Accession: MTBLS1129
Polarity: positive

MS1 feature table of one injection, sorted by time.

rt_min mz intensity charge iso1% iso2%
2.98 956.878 1.2e4 - - -
2.98 522.208 8.3e3 2 47 -
2.98 956.738 1.4e4 - - -
2.98 956.598 1.2e4 - - -
2.98 957.020 8.6e3 - - -
2.98 956.449 8.6e3 1 45 -
2.99 555.459 1.0e5 3 62 -
2.99 666.948 1.0e5 - - -
2.99 555.627 9.9e4 - - -
2.99 555.293 5.7e4 1 12 -
2.99 832.932 5.6e4 - - -
2.99 832.680 5.4e4 2 59 -
2.99 555.960 3.7e4 - - -
2.99 832.427 2.9e4 1 66 -
2.99 561.786 2.5e4 - - -
2.99 674.144 2.3e4 - - -
2.99 405.526 2.2e4 3 60 -
2.99 673.740 1.3e4 - - -
2.99 561.951 1.3e4 - - -
2.99 842.164 1.2e4 2 59 -
2.99 674.537 9.4e3 - - -
3.00 673.940 2.0e4 1 10 -
3.00 183.185 8.8e3 - - -
3.00 674.343 1.2e4 - - -
3.00 611.315 9.7e3 2 58 -
3.01 507.779 9.8e3 2 78 -
3.02 232.928 1.2e5 - - -
3.02 279.093 7.0e4 - - -
3.02 298.040 5.7e4 - - -
3.02 241.978 3.7e4 - - -
3.02 316.053 2.4e4 - - -
3.02 198.938 1.9e4 - - -
3.02 188.916 1.3e4 - - -
3.02 194.154 1.3e4 - - -
3.02 231.907 1.1e4 - - -
3.02 120.080 1.0e4 - - -
3.02 273.953 1.0e4 - - -
3.02 508.026 1.2e4 - - -
3.02 507.773 9.3e3 2 81 -
3.03 456.678 8.5e3 - - -
3.03 629.314 3.2e4 1 27 -
3.03 608.637 2.9e4 - - -
3.03 307.173 1.9e4 2 29 -
3.03 613.591 1.2e4 - - -
3.03 626.843 8.7e3 - - -
3.03 179.063 8.4e3 - - -
3.04 591.356 4.8e4 1 24 6
3.04 315.157 2.8e4 2 31 -
3.04 553.951 1.6e4 3 81 -
3.04 318.165 1.5e4 2 30 -
3.05 527.765 9.2e3 1 23 -
3.05 400.190 3.2e4 - - -
3.05 798.870 1.3e4 2 93 -
3.05 528.262 1.0e4 - - -
3.05 545.901 8.7e3 - - -
3.06 779.894 7.5e4 2 86 -
3.06 532.916 4.8e4 3 79 -
3.06 399.942 3.6e4 2 42 -
3.06 623.589 9.3e3 - - -
3.06 678.868 9.1e3 2 75 -
3.06 258.215 3.7e4 2 35 -
3.06 515.420 2.1e4 1 34 -
3.08 481.570 1.5e4 3 44 -
3.08 627.319 1.1e4 1 29 -
3.08 736.876 9.6e3 2 63 -
3.09 491.257 2.1e4 3 79 -
3.09 329.187 5.4e4 2 29 -
3.09 318.196 5.3e4 2 32 -
3.09 337.172 4.4e4 2 25 -
3.09 635.386 3.4e4 1 32 -
3.09 326.712 3.3e4 - - -
3.09 673.337 2.6e4 1 33 -
3.09 652.668 2.5e4 - - -
3.09 340.177 2.2e4 2 35 -
3.09 657.631 9.8e3 - - -
3.10 505.594 2.3e4 3 78 -
3.10 539.633 2.0e4 - - -
3.10 539.966 9.5e3 - - -
3.11 243.206 1.6e4 - - -
3.12 451.220 5.6e4 1 21 -
3.12 245.086 1.3e4 - - -
3.12 489.734 2.8e4 2 46 -
3.12 680.360 1.7e4 - - -
3.12 940.506 1.4e4 - - -
3.12 470.983 1.3e4 - - -
3.13 326.825 2.6e4 3 69 -
3.13 521.283 1.2e4 1 25 -
3.14 359.183 5.2e4 - - -
3.14 359.713 2.2e4 2 40 -
3.14 357.237 2.2e4 2 36 -
3.14 348.725 8.8e4 2 29 -
3.14 351.200 7.5e4 1 7 -
3.14 340.211 7.3e4 2 30 -
3.14 362.195 2.9e4 - - -
3.14 679.410 2.4e4 1 35 -
3.14 717.366 2.4e4 1 28 -
3.14 696.707 1.8e4 - - -
3.14 273.166 1.5e4 - - -
3.14 370.174 9.5e3 2 31 -
3.15 416.284 9.6e3 1 18 -
